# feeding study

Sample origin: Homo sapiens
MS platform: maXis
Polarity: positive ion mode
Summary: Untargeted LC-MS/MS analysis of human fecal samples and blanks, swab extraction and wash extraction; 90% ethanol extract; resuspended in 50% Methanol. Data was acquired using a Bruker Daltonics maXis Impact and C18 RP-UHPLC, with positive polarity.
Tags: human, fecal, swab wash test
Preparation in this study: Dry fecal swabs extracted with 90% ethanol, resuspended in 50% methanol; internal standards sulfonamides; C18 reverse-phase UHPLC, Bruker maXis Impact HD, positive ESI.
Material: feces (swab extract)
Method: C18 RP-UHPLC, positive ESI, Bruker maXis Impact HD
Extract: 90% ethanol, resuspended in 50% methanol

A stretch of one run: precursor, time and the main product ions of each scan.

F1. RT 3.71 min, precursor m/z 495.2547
{"mzs": [110.0724, 151.0448, 199.0665, 221.1285, 251.1309, 267.1257, 437.2469, 438.2534, 452.2862, 495.2561], "intensities": [2, 3, 2, 2, 2, 2, 22, 6, 2, 100]}

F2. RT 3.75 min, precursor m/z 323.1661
{"mzs": [121.1038, 124.0790, 136.0792, 164.0749, 165.0778, 182.0847], "intensities": [4, 20, 39, 100, 7, 17]}

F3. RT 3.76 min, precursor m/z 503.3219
{"mzs": [87.0458, 89.0619, 133.0895, 134.0929, 177.1171], "intensities": [7, 92, 100, 9, 25]}

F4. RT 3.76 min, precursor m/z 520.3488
{"mzs": [87.0460, 89.0620, 131.0730, 133.0896, 134.0924, 175.1005, 177.1169, 178.1204, 221.1456, 503.3217], "intensities": [5, 67, 7, 100, 9, 5, 44, 6, 7, 12]}

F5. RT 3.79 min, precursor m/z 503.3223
{"mzs": [87.0461, 89.0618, 131.0733, 133.0894, 134.0926, 175.1036, 177.0535, 177.1173, 255.1277, 423.3360], "intensities": [10, 93, 6, 100, 14, 6, 5, 31, 6, 30]}

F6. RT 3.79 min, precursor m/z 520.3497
{"mzs": [89.0616, 103.0411, 131.0746, 133.0901, 134.0934, 175.1005, 177.1179, 221.1470, 279.1258, 503.3232], "intensities": [63, 10, 7, 100, 7, 5, 37, 8, 6, 14]}

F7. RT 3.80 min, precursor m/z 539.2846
{"mzs": [145.0339, 177.0603, 213.1283, 251.1348, 295.1212, 295.1603, 481.2787, 482.2779, 537.3061, 539.2853], "intensities": [4, 15, 6, 2, 3, 3, 14, 4, 2, 100]}

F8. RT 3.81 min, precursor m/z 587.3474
{"mzs": [87.0468, 89.0625, 99.0479, 111.0470, 125.0632, 131.0749, 133.0897, 155.0755, 177.1171, 585.3090], "intensities": [7, 15, 6, 8, 4, 4, 24, 12, 6, 100]}

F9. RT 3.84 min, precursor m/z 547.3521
{"mzs": [87.0468, 89.0625, 133.0902, 134.0937, 177.1175, 221.1454], "intensities": [10, 84, 100, 7, 29, 4]}

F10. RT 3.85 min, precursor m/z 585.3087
{"mzs": [213.1297, 525.3063, 583.3138, 585.3096], "intensities": [4, 9, 100, 41]}

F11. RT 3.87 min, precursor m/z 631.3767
{"mzs": [87.0471, 89.0623, 99.0472, 111.0477, 125.0631, 133.0899, 155.0755, 173.0866, 177.1181, 629.3403], "intensities": [23, 66, 22, 26, 17, 100, 49, 17, 33, 30]}

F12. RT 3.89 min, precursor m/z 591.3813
{"mzs": [87.0477, 89.0625, 131.0748, 133.0902, 134.0939, 175.1034, 177.1184, 221.1464], "intensities": [9, 77, 4, 100, 7, 4, 34, 6]}

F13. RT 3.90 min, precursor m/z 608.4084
{"mzs": [87.0469, 89.0627, 133.0905, 134.0939, 175.1027, 177.1187, 221.1461, 591.3801, 592.3834, 608.4062], "intensities": [7, 56, 100, 8, 6, 43, 9, 19, 6, 7]}

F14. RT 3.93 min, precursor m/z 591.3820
{"mzs": [87.0470, 89.0627, 131.0735, 133.0909, 134.0945, 177.1189, 221.1491, 267.1668, 329.1736, 413.0860], "intensities": [7, 74, 5, 100, 5, 34, 5, 25, 8, 6]}

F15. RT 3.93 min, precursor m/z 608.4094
{"mzs": [87.0483, 89.0626, 131.0756, 133.0908, 134.0945, 177.0607, 177.1193, 221.1484, 267.1657, 591.3825], "intensities": [8, 75, 11, 100, 8, 10, 38, 14, 22, 16]}

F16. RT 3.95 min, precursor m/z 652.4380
{"mzs": [87.0467, 89.0629, 131.0746, 133.0908, 134.0940, 177.1189, 221.1468, 635.4099, 636.4138, 652.4375], "intensities": [7, 46, 6, 100, 7, 44, 9, 20, 7, 8]}

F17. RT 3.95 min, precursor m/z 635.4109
{"mzs": [87.0469, 89.0629, 131.0754, 133.0910, 134.0943, 175.1030, 177.1193, 207.0726, 221.1471], "intensities": [8, 63, 6, 100, 8, 6, 31, 8, 4]}

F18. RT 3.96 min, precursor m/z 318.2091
{"mzs": [73.0309, 80.0573, 89.0630, 102.0714, 124.0819, 133.0907, 150.0968, 151.0376, 177.1176, 241.1052], "intensities": [46, 17, 100, 11, 25, 44, 27, 10, 10, 25]}

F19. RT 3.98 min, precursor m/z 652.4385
{"mzs": [87.0479, 89.0631, 103.0430, 133.0911, 134.0941, 175.1044, 177.1192, 221.1464, 635.4089, 652.4370], "intensities": [8, 58, 8, 100, 9, 10, 43, 12, 16, 10]}

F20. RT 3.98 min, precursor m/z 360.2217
{"mzs": [87.0468, 89.0629, 99.0478, 133.0909, 177.1203, 196.0584, 233.0787, 251.0912, 277.1043, 337.1826], "intensities": [46, 100, 41, 65, 30, 29, 54, 43, 30, 50]}

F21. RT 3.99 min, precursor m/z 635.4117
{"mzs": [89.0634, 131.0775, 133.0912, 175.0472, 177.1203, 181.0557, 207.0732, 221.1460, 263.1516, 329.1715], "intensities": [63, 12, 100, 22, 23, 10, 31, 9, 14, 13]}

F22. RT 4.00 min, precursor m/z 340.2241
{"mzs": [73.0315, 80.0572, 87.0497, 89.0631, 102.0701, 124.0876, 133.0910, 177.1199, 181.0921, 209.0878], "intensities": [36, 11, 7, 100, 7, 4, 57, 12, 4, 12]}

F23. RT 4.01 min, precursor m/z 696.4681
{"mzs": [89.0630, 133.0913, 134.0954, 175.1038, 177.1193, 178.1230, 221.1472, 679.4391, 680.4422, 696.4662], "intensities": [44, 100, 8, 8, 51, 5, 12, 21, 6, 13]}

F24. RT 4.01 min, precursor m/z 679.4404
{"mzs": [87.0471, 89.0627, 131.0755, 133.0914, 134.0941, 175.1014, 177.1195, 221.1467], "intensities": [8, 51, 6, 100, 5, 5, 41, 8]}

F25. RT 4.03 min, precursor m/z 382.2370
{"mzs": [83.0530, 87.0473, 89.0636, 99.0476, 111.0486, 122.0695, 133.0913, 155.0767, 177.1189, 277.1107], "intensities": [35, 75, 100, 54, 40, 22, 62, 33, 25, 21]}

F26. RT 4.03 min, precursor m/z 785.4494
{"mzs": [133.0914, 785.4496], "intensities": [1, 100]}

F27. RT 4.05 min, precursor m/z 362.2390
{"mzs": [73.0317, 80.0573, 87.0489, 89.0632, 102.0720, 123.0865, 124.0846, 133.0921, 177.1198, 245.0801], "intensities": [44, 11, 12, 100, 20, 9, 11, 64, 13, 7]}

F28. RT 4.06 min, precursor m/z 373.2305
{"mzs": [73.0316, 80.0585, 87.0476, 89.0636, 133.0916, 144.0833, 177.1201, 193.0767, 233.1628, 234.1679], "intensities": [8, 6, 8, 100, 72, 14, 26, 6, 22, 6]}

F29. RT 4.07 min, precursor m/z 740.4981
{"mzs": [87.0477, 89.0632, 131.0748, 133.0916, 175.1050, 177.1202, 221.1481, 723.4708, 724.4725, 740.4988], "intensities": [7, 34, 9, 100, 6, 41, 8, 27, 6, 17]}

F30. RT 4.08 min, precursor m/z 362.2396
{"mzs": [73.0317, 87.0486, 89.0633, 123.0848, 124.0870, 133.0915, 175.0943, 177.1197, 185.0788, 203.1236], "intensities": [35, 12, 100, 7, 9, 37, 7, 11, 9, 7]}

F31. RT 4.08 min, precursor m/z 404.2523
{"mzs": [87.0480, 89.0638, 99.0480, 133.0912, 177.1202, 218.1078, 233.0809, 251.0915, 277.1079, 381.2133], "intensities": [21, 100, 27, 81, 43, 23, 42, 21, 26, 23]}

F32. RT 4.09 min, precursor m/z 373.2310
{"mzs": [73.0296, 89.0636, 133.0916, 151.0371, 165.0991, 180.1102, 225.0494, 233.1642, 354.2827, 355.2852], "intensities": [14, 100, 48, 26, 14, 15, 14, 27, 23, 21]}

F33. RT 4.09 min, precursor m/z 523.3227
{"mzs": [87.0479, 89.0637, 111.0480, 133.0918, 137.0659, 155.0766, 177.1198, 243.1349, 520.2889, 520.7886], "intensities": [19, 77, 24, 100, 17, 19, 19, 16, 23, 18]}

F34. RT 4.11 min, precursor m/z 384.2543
{"mzs": [73.0319, 80.0583, 87.0480, 89.0633, 102.0724, 124.0859, 133.0919, 151.0447, 177.1198], "intensities": [37, 16, 12, 100, 20, 15, 62, 4, 12]}

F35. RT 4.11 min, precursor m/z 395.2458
{"mzs": [73.0318, 87.0483, 89.0637, 131.0772, 133.0919, 144.0834, 177.1204, 213.1524, 221.1487, 277.1554], "intensities": [16, 10, 100, 9, 81, 11, 38, 11, 10, 8]}

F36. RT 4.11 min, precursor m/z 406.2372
{"mzs": [89.0633, 124.0865, 133.0925, 177.1209, 207.0656, 233.0805, 277.1097, 403.2264, 403.7324, 406.2368], "intensities": [12, 4, 14, 4, 4, 5, 5, 5, 10, 100]}

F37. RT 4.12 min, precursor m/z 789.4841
{"mzs": [133.0910, 167.0424, 204.0961, 217.1280, 245.1410, 274.1060, 705.4304, 786.4568, 787.4642, 789.4839], "intensities": [1, 1, 1, 3, 1, 2, 1, 2, 1, 100]}

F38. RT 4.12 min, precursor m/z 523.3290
{"mzs": [87.0482, 89.0637, 111.0498, 133.0918, 155.0779, 177.1203, 180.1113, 267.1329, 278.0668, 520.2872], "intensities": [32, 100, 34, 100, 32, 42, 17, 97, 20, 21]}

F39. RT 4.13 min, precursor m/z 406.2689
{"mzs": [73.0312, 80.0577, 87.0484, 89.0638, 90.0678, 102.0718, 124.0858, 133.0923, 134.0963, 177.1203], "intensities": [34, 17, 14, 100, 5, 22, 9, 68, 4, 21]}

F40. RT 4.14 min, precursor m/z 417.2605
{"mzs": [87.0479, 89.0636, 102.0728, 124.0867, 131.0766, 133.0923, 144.0833, 177.1211, 221.1497, 375.2189], "intensities": [6, 95, 8, 6, 9, 100, 18, 44, 13, 7]}

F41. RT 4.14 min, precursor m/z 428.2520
{"mzs": [89.0640, 133.0914, 144.0836, 177.1212, 233.0822, 277.1099, 425.2426, 425.7439, 426.2442, 428.2519], "intensities": [13, 9, 4, 5, 4, 2, 9, 9, 6, 100]}

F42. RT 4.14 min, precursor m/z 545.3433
{"mzs": [87.0476, 89.0635, 111.0502, 133.0920, 134.0959, 137.0660, 155.0766, 177.1202, 195.1315, 243.1330], "intensities": [20, 75, 29, 100, 14, 15, 26, 24, 15, 15]}

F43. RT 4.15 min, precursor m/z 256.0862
{"mzs": [125.0211, 144.0638, 151.0379, 154.0486, 179.0342, 196.0619, 197.0653, 198.0587], "intensities": [9, 23, 17, 4, 7, 100, 10, 25]}

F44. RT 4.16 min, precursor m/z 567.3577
{"mzs": [87.0483, 89.0638, 111.0496, 133.0922, 137.0665, 155.0778, 177.1204, 243.1351, 564.3194, 564.8216], "intensities": [23, 92, 23, 100, 19, 23, 31, 15, 33, 24]}

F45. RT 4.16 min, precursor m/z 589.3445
{"mzs": [89.0638, 133.0925, 261.1445, 305.1724, 393.2291, 437.2576, 586.3339, 586.8344, 587.3362, 589.3420], "intensities": [7, 8, 3, 3, 4, 3, 26, 14, 7, 100]}

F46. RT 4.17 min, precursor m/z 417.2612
{"mzs": [73.0307, 89.0639, 123.0475, 133.0927, 134.0997, 177.1207, 181.0593, 209.0903, 221.1488, 294.1698], "intensities": [8, 100, 10, 72, 7, 37, 9, 8, 9, 11]}

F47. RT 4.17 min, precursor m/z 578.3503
{"mzs": [89.0637, 133.0924, 217.1154, 261.1441, 305.1730, 349.2021, 393.2303, 437.2585, 481.2860, 525.3141], "intensities": [100, 75, 39, 50, 48, 50, 69, 75, 54, 26]}

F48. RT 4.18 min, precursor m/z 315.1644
{"mzs": [98.0882, 102.0418, 125.0116, 130.0619, 149.0695, 165.1094, 176.0582, 177.1105, 191.1281, 224.1071], "intensities": [15, 42, 86, 100, 19, 16, 85, 16, 20, 18]}

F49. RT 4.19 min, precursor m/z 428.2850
{"mzs": [73.0319, 80.0583, 87.0486, 89.0639, 90.0669, 102.0725, 124.0869, 133.0923, 134.0966, 177.1216], "intensities": [26, 21, 15, 100, 4, 20, 21, 80, 6, 26]}

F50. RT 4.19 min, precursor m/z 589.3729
{"mzs": [87.0481, 89.0641, 111.0492, 133.0927, 137.0659, 155.0778, 177.1216, 199.1072, 586.3354, 586.8362], "intensities": [21, 67, 15, 100, 13, 17, 28, 12, 26, 20]}

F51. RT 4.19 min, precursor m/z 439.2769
{"mzs": [73.0326, 89.0641, 122.0681, 133.0925, 144.0840, 177.1215, 199.1063, 221.1502, 233.0918, 437.2639], "intensities": [6, 78, 7, 100, 17, 49, 6, 11, 18, 7]}

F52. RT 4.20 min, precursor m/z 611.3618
{"mzs": [89.0637, 133.0927, 155.0780, 177.1209, 437.2590, 481.2873, 608.3495, 608.8518, 609.3524, 611.3579], "intensities": [11, 17, 3, 5, 4, 3, 24, 12, 8, 100]}

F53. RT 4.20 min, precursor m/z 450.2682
{"mzs": [73.0319, 80.0587, 87.0483, 89.0640, 102.0729, 124.0867, 133.0926, 177.1211, 447.2589, 450.2675], "intensities": [18, 16, 11, 82, 23, 22, 83, 22, 12, 100]}

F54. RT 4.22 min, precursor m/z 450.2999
{"mzs": [73.0321, 80.0593, 87.0487, 89.0644, 102.0727, 124.0869, 133.0931, 146.1017, 177.1217, 233.0903], "intensities": [25, 12, 13, 100, 36, 21, 92, 7, 22, 13]}

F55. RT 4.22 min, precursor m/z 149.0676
{"mzs": [77.0424, 95.0538, 105.0391, 106.0429, 149.0677], "intensities": [30, 11, 100, 8, 15]}

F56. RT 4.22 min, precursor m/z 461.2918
{"mzs": [89.0643, 102.0738, 124.0868, 131.0770, 133.0934, 134.0958, 144.0846, 177.1219, 233.0906, 251.1377], "intensities": [100, 6, 12, 7, 88, 7, 16, 49, 27, 10]}

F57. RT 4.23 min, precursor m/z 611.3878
{"mzs": [87.0485, 89.0642, 111.0497, 133.0929, 155.0777, 177.0644, 177.1214, 239.1625, 608.3492, 608.8524], "intensities": [14, 71, 13, 100, 15, 10, 31, 9, 22, 17]}

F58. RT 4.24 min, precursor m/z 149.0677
{"mzs": [77.0426, 95.0539, 105.0392, 106.0433, 149.0680], "intensities": [23, 11, 100, 10, 11]}

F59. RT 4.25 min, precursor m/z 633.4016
{"mzs": [87.0489, 89.0644, 111.0497, 133.0929, 137.0665, 155.0785, 177.1221, 630.3649, 630.8668, 631.3682], "intensities": [12, 68, 12, 100, 10, 14, 32, 37, 23, 11]}

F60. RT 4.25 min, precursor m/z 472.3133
{"mzs": [73.0320, 80.0586, 87.0492, 89.0641, 102.0728, 111.0796, 124.0866, 133.0930, 156.0844, 177.1212], "intensities": [23, 19, 15, 100, 29, 10, 20, 96, 10, 24]}

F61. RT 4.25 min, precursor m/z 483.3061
{"mzs": [89.0643, 102.0723, 110.0770, 133.0928, 144.0843, 156.0848, 166.0997, 177.1218, 221.1510, 438.3235], "intensities": [82, 9, 16, 100, 25, 19, 9, 55, 9, 17]}

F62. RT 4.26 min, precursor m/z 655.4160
{"mzs": [87.0485, 89.0646, 111.0499, 133.0931, 137.0667, 155.0790, 177.1221, 652.3809, 652.8813, 653.3802], "intensities": [17, 83, 13, 100, 12, 18, 37, 54, 32, 18]}

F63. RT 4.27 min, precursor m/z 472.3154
{"mzs": [73.0319, 87.0491, 89.0645, 102.0731, 124.0879, 133.0933, 156.0854, 177.1226, 345.1946, 469.3383], "intensities": [27, 18, 88, 24, 18, 100, 21, 27, 19, 17]}

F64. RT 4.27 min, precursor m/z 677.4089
{"mzs": [89.0643, 133.0931, 177.1220, 393.2324, 437.2616, 481.2896, 674.3942, 674.8965, 675.3984, 677.4032], "intensities": [8, 13, 5, 3, 3, 4, 19, 12, 6, 100]}

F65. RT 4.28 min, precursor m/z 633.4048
{"mzs": [87.0485, 89.0646, 111.0500, 113.0665, 131.0785, 133.0932, 137.0668, 155.0792, 177.1218, 630.3635], "intensities": [21, 77, 14, 11, 11, 100, 14, 13, 42, 13]}

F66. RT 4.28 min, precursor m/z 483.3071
{"mzs": [89.0642, 110.0771, 133.0933, 156.0853, 177.1228, 393.2299, 438.3227, 439.3223, 466.3192, 481.2906], "intensities": [81, 30, 100, 40, 48, 12, 31, 12, 23, 15]}

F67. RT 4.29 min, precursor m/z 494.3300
{"mzs": [73.0326, 80.0585, 87.0487, 89.0646, 90.0681, 102.0730, 124.0880, 133.0933, 177.1219, 184.0844], "intensities": [18, 15, 18, 98, 8, 30, 22, 100, 27, 11]}

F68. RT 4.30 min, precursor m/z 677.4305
{"mzs": [87.0488, 89.0646, 133.0933, 137.0673, 155.0794, 177.1224, 287.1661, 674.3964, 674.8973, 675.3999], "intensities": [12, 54, 100, 10, 14, 32, 8, 34, 21, 12]}

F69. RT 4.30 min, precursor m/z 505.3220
{"mzs": [87.0492, 89.0645, 124.0873, 131.0773, 133.0931, 144.0852, 177.1219, 221.1515, 481.2922, 503.2948], "intensities": [10, 63, 11, 10, 100, 27, 52, 19, 10, 12]}

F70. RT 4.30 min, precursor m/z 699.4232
{"mzs": [89.0646, 133.0933, 155.0796, 177.1224, 437.2613, 481.2909, 696.4106, 696.9113, 697.4121, 699.4183], "intensities": [14, 25, 3, 9, 3, 4, 16, 11, 6, 100]}

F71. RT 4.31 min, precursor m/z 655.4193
{"mzs": [87.0483, 89.0649, 111.0506, 113.0666, 133.0935, 134.0963, 155.0801, 177.1225, 243.1389, 652.3795], "intensities": [17, 70, 11, 10, 100, 10, 15, 40, 8, 19]}

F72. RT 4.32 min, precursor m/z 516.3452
{"mzs": [73.0325, 80.0591, 87.0487, 89.0648, 90.0680, 102.0735, 124.0874, 133.0937, 134.0973, 177.1230], "intensities": [23, 14, 17, 100, 8, 31, 22, 98, 7, 37]}

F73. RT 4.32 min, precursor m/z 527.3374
{"mzs": [89.0647, 102.0735, 124.0875, 131.0778, 133.0936, 144.0854, 166.0996, 177.1232, 221.1514, 525.3151], "intensities": [85, 10, 10, 9, 100, 27, 18, 56, 11, 7]}

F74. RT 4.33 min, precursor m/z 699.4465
{"mzs": [87.0487, 89.0646, 111.0503, 131.0778, 133.0938, 155.0795, 177.1221, 696.4108, 696.9138, 697.4132], "intensities": [13, 59, 8, 7, 100, 9, 32, 26, 19, 9]}

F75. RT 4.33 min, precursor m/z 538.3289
{"mzs": [73.0327, 80.0595, 87.0490, 89.0649, 102.0734, 124.0877, 133.0936, 155.1077, 177.1226, 538.3289], "intensities": [5, 5, 5, 38, 13, 13, 52, 5, 15, 100]}

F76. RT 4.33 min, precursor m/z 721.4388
{"mzs": [87.0493, 89.0646, 133.0937, 155.0796, 177.1226, 481.2903, 718.4262, 718.9263, 719.4282, 721.4346], "intensities": [4, 18, 32, 4, 14, 3, 15, 9, 5, 100]}

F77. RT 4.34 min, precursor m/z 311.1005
{"mzs": [92.0549, 108.0507, 154.0705, 155.0777, 156.0209, 156.0863, 173.0690, 218.0365, 245.1186, 311.1008], "intensities": [17, 39, 10, 6, 35, 100, 8, 9, 11, 16]}

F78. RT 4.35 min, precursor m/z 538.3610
{"mzs": [73.0324, 80.0595, 87.0492, 89.0649, 102.0735, 124.0882, 133.0938, 146.1020, 155.1086, 177.1231], "intensities": [16, 14, 13, 77, 30, 23, 100, 7, 6, 29]}

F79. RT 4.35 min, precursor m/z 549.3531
{"mzs": [87.0492, 89.0650, 124.0888, 133.0941, 144.0852, 166.0999, 177.1234, 221.1523, 547.3250, 547.6649], "intensities": [8, 68, 8, 100, 27, 13, 48, 14, 13, 8]}

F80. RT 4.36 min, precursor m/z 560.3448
{"mzs": [73.0324, 80.0591, 87.0492, 89.0650, 102.0735, 124.0883, 133.0940, 155.1079, 177.1229, 560.3447], "intensities": [5, 5, 5, 34, 11, 12, 45, 5, 15, 100]}

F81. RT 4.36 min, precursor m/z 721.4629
{"mzs": [87.0489, 89.0652, 133.0938, 156.0865, 177.1231, 311.1009, 312.1031, 472.2374, 718.4265, 718.9281], "intensities": [15, 61, 93, 10, 37, 100, 13, 13, 20, 14]}

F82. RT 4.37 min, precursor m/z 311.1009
{"mzs": [92.0550, 108.0509, 154.0706, 155.0782, 156.0210, 156.0864, 173.0694, 218.0366, 245.1189, 311.1004], "intensities": [19, 40, 11, 6, 33, 100, 9, 9, 10, 14]}

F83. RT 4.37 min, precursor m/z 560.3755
{"mzs": [73.0326, 80.0597, 87.0491, 89.0651, 102.0736, 124.0884, 133.0939, 146.1025, 155.1084, 177.1228], "intensities": [10, 9, 10, 79, 32, 23, 100, 11, 10, 31]}

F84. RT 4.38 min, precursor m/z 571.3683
{"mzs": [87.0495, 89.0648, 124.0897, 133.0941, 134.0977, 144.0860, 166.1010, 177.1230, 178.1282, 221.1516], "intensities": [7, 62, 7, 100, 8, 34, 15, 54, 6, 13]}

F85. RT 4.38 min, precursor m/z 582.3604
{"mzs": [80.0592, 87.0496, 89.0652, 102.0738, 124.0881, 133.0942, 146.1028, 155.1089, 177.1235, 582.3605], "intensities": [5, 4, 26, 9, 9, 41, 4, 4, 14, 100]}

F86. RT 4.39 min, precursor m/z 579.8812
{"mzs": [73.0326, 80.0588, 87.0499, 89.0652, 102.0735, 124.0881, 133.0942, 146.1029, 155.1087, 177.1231], "intensities": [10, 8, 12, 69, 27, 22, 100, 9, 10, 36]}

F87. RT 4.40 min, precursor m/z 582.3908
{"mzs": [73.0326, 80.0594, 87.0496, 89.0651, 102.0739, 124.0883, 133.0943, 146.1027, 155.1089, 177.1237], "intensities": [10, 11, 15, 86, 30, 28, 100, 10, 10, 40]}

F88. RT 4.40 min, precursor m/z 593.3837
{"mzs": [89.0651, 124.0876, 133.0945, 144.0857, 166.1003, 177.1236, 178.1274, 221.1520, 591.3560, 591.6919], "intensities": [70, 7, 100, 34, 16, 52, 7, 17, 9, 9]}

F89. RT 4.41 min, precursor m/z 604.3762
{"mzs": [87.0491, 89.0651, 102.0738, 124.0883, 133.0942, 146.1030, 155.1092, 177.1235, 601.3647, 604.3752], "intensities": [3, 22, 9, 8, 39, 3, 4, 13, 4, 100]}

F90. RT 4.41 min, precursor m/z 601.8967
{"mzs": [80.0595, 87.0491, 89.0652, 102.0738, 124.0882, 133.0941, 144.0860, 146.1027, 155.1086, 177.1234], "intensities": [9, 10, 72, 22, 24, 100, 9, 8, 11, 37]}

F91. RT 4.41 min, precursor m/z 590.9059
{"mzs": [87.0492, 89.0652, 102.0748, 124.0887, 133.0942, 144.0857, 166.1007, 177.1232, 221.1525, 589.3540], "intensities": [10, 64, 8, 8, 100, 18, 11, 50, 14, 16]}

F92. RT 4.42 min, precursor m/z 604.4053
{"mzs": [73.0329, 80.0596, 87.0495, 89.0653, 102.0741, 124.0884, 133.0945, 155.1089, 177.1235, 464.2507], "intensities": [11, 12, 13, 69, 27, 25, 100, 14, 35, 10]}

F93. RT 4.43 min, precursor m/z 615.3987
{"mzs": [89.0653, 124.0889, 133.0943, 134.0970, 144.0859, 166.1007, 177.1236, 188.1155, 221.1529, 613.3766], "intensities": [62, 6, 100, 7, 30, 19, 52, 10, 12, 8]}

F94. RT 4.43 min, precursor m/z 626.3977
{"mzs": [87.0497, 89.0653, 102.0738, 124.0883, 133.0944, 146.1032, 155.1090, 177.1237, 623.3811, 626.3904], "intensities": [4, 22, 8, 8, 39, 4, 4, 15, 4, 100]}

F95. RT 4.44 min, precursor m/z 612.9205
{"mzs": [87.0493, 89.0653, 102.0744, 124.0894, 133.0944, 144.0865, 166.1010, 177.1237, 221.1521, 611.3633], "intensities": [9, 66, 9, 9, 100, 24, 15, 44, 19, 15]}

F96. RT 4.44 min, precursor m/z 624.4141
{"mzs": [80.0596, 87.0495, 89.0652, 102.0736, 124.0885, 133.0944, 155.1098, 177.1242, 540.0418, 622.0706], "intensities": [11, 9, 56, 23, 21, 89, 12, 38, 12, 100]}

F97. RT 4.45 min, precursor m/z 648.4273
{"mzs": [80.0592, 87.0490, 89.0649, 102.0735, 124.0880, 133.0939, 144.0857, 146.1027, 155.1085, 177.1230], "intensities": [10, 10, 66, 21, 20, 100, 9, 10, 11, 37]}

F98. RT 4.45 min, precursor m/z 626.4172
{"mzs": [73.0328, 80.0591, 87.0491, 89.0648, 102.0733, 124.0880, 133.0937, 155.1087, 177.1226, 623.0720], "intensities": [8, 7, 9, 59, 24, 24, 100, 11, 37, 19]}

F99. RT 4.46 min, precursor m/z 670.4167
{"mzs": [89.0649, 133.0937, 144.0854, 166.1001, 177.1231, 188.1157, 221.1522, 667.4083, 667.9091, 670.4164], "intensities": [4, 7, 4, 2, 5, 1, 2, 3, 2, 100]}

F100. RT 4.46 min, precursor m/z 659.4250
{"mzs": [87.0489, 89.0650, 124.0879, 133.0938, 144.0853, 166.1002, 177.1228, 188.1146, 221.1519, 656.3915], "intensities": [9, 61, 8, 100, 30, 21, 53, 11, 14, 11]}

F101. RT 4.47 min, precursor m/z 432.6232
{"mzs": [73.0330, 80.0588, 87.0490, 89.0648, 90.0685, 102.0739, 124.0879, 133.0937, 134.0975, 177.1231], "intensities": [37, 18, 18, 100, 6, 28, 22, 81, 7, 28]}

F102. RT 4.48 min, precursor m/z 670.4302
{"mzs": [80.0575, 89.0632, 102.0715, 124.0856, 133.0912, 144.0828, 146.0996, 155.1055, 177.1194, 667.3947], "intensities": [9, 59, 22, 20, 100, 10, 10, 11, 39, 11]}

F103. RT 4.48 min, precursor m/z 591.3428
{"mzs": [343.1803, 344.1836, 464.2380, 465.2446, 466.2523, 467.2600, 589.3271, 591.3419], "intensities": [100, 23, 5, 5, 5, 4, 11, 5]}

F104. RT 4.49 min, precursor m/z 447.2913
{"mzs": [73.0310, 80.0576, 87.0467, 89.0631, 102.0716, 110.0757, 124.0852, 133.0912, 156.0830, 177.1192], "intensities": [37, 22, 13, 100, 33, 17, 26, 92, 15, 30]}

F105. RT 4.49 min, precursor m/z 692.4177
{"mzs": [89.0631, 102.0716, 124.0856, 133.0912, 144.0828, 155.1054, 166.0966, 177.1194, 689.4084, 692.4178], "intensities": [14, 4, 4, 26, 4, 4, 3, 11, 3, 100]}

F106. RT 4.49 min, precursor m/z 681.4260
{"mzs": [87.0470, 89.0630, 124.0865, 133.0910, 144.0825, 166.0964, 177.1196, 188.1105, 221.1476, 678.3901], "intensities": [8, 48, 7, 100, 28, 19, 53, 9, 12, 10]}

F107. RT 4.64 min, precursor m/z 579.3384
{"mzs": [73.0266, 80.0524, 87.0416, 89.0574, 102.0650, 124.0777, 133.0827, 146.0901, 155.0955, 177.1084], "intensities": [16, 15, 14, 75, 36, 29, 100, 11, 10, 38]}

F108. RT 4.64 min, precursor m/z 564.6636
{"mzs": [73.0266, 80.0527, 87.0416, 89.0576, 102.0652, 124.0779, 133.0826, 146.0900, 155.0950, 177.1084], "intensities": [17, 18, 14, 69, 38, 32, 100, 10, 8, 37]}

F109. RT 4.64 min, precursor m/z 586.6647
{"mzs": [89.0575, 102.0652, 124.0778, 133.0828, 144.0732, 146.0903, 166.0866, 177.1081, 221.1339, 584.6411], "intensities": [64, 24, 22, 100, 27, 15, 16, 54, 15, 20]}

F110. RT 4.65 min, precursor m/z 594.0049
{"mzs": [73.0265, 80.0526, 87.0419, 89.0574, 102.0650, 124.0777, 133.0828, 146.0902, 155.0954, 177.1082], "intensities": [14, 14, 12, 60, 31, 30, 100, 12, 10, 38]}

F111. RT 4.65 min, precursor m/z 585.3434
{"mzs": [73.0267, 87.0421, 89.0574, 102.0652, 124.0774, 133.0828, 144.0736, 166.0858, 177.1083, 221.1338], "intensities": [10, 10, 69, 25, 24, 100, 30, 13, 49, 11]}

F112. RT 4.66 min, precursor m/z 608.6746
{"mzs": [73.0249, 80.0508, 87.0399, 89.0554, 102.0627, 124.0749, 133.0797, 146.0874, 155.0919, 177.1043], "intensities": [15, 16, 14, 71, 31, 30, 100, 12, 11, 38]}

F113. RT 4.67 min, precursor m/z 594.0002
{"mzs": [73.0249, 80.0507, 87.0401, 89.0554, 102.0627, 124.0749, 133.0797, 146.0869, 155.0922, 177.1043], "intensities": [12, 13, 13, 68, 34, 32, 100, 12, 10, 37]}

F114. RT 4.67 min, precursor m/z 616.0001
{"mzs": [89.0555, 102.0626, 124.0748, 133.0796, 144.0698, 166.0824, 177.1039, 221.1281, 613.9758, 614.3113], "intensities": [64, 21, 22, 100, 27, 16, 50, 15, 14, 14]}

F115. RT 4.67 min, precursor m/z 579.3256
{"mzs": [73.0247, 80.0507, 87.0401, 89.0555, 102.0627, 124.0747, 133.0797, 146.0875, 155.0928, 177.1046], "intensities": [21, 19, 16, 89, 38, 40, 100, 13, 10, 36]}

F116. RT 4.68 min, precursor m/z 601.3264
{"mzs": [89.0553, 102.0624, 124.0745, 133.0797, 144.0701, 146.0866, 166.0828, 177.1038, 221.1282, 599.3024], "intensities": [67, 24, 29, 100, 21, 16, 18, 51, 13, 12]}

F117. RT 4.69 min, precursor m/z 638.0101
{"mzs": [73.0232, 80.0491, 87.0379, 89.0535, 102.0604, 124.0722, 133.0768, 146.0836, 155.0882, 177.1002], "intensities": [14, 13, 14, 70, 31, 31, 100, 14, 11, 42]}

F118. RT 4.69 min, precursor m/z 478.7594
{"mzs": [73.0231, 80.0488, 87.0378, 89.0534, 102.0605, 124.0716, 131.0604, 133.0765, 146.0837, 177.1004], "intensities": [37, 23, 20, 100, 40, 30, 6, 91, 8, 34]}
